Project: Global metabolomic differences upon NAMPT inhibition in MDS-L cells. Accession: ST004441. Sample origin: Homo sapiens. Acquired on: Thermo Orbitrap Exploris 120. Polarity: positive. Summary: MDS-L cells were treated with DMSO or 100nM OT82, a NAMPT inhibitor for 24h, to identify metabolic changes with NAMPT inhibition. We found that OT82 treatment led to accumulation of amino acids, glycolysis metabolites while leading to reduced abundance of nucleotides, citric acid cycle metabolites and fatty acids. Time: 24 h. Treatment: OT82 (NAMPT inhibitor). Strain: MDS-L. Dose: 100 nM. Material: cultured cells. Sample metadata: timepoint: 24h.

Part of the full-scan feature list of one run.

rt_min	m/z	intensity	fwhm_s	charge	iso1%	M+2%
0.67	738.461	3.4e5	1	-	-	-
0.67	684.497	3.3e5	1	-	-	-
0.67	750.508	3.3e5	2	-	-	-
0.67	554.602	3.1e5	1	-	-	-
0.67	678.506	3.0e5	1	-	-	-
0.67	169.058	3.0e5	2	-	-	-
0.67	358.774	2.9e5	4	-	-	-
0.67	742.456	2.8e5	1	-	-	-
0.67	704.529	2.7e5	1	-	-	-
0.67	592.606	2.7e5	2	-	-	-
0.67	636.587	2.7e5	1	-	-	-
0.67	496.644	2.6e5	1	-	-	-
0.67	650.565	2.5e5	1	-	-	-
0.67	534.647	2.5e5	2	-	-	-
0.67	746.514	2.4e5	2	-	-	-
0.67	203.081	2.4e5	8	-	-	-
0.67	764.484	2.4e5	1	-	-	-
0.67	98.920	2.2e5	2	-	-	-
0.67	476.689	2.2e5	2	-	-	-
0.67	788.434	2.1e5	1	-	-	-
0.67	182.902	2.1e5	6	-	-	-
0.67	450.712	2.0e5	3	-	-	-
0.67	660.534	2.0e5	1	-	-	-
0.67	404.686	1.9e5	1	-	-	-
0.67	802.412	1.9e5	1	-	-	-
0.67	644.573	1.6e5	1	-	-	-
0.67	766.482	1.6e5	1	-	-	-
0.67	288.769	1.5e5	1	-	-	-
0.67	880.403	1.2e5	1	-	-	-
0.67	318.821	4.8e5	7	-	-	-
0.67	532.650	4.7e5	2	-	-	-
0.67	470.697	4.6e5	2	-	-	-
0.67	620.547	4.5e5	1	-	-	-
0.67	378.729	4.5e5	2	-	-	-
0.67	590.609	4.4e5	2	-	-	-
0.67	778.448	4.4e5	1	-	-	-
0.67	796.420	4.4e5	1	-	-	-
0.67	748.510	4.2e5	2	-	-	-
0.67	416.733	4.2e5	3	-	-	-
0.67	648.568	4.1e5	2	-	-	-
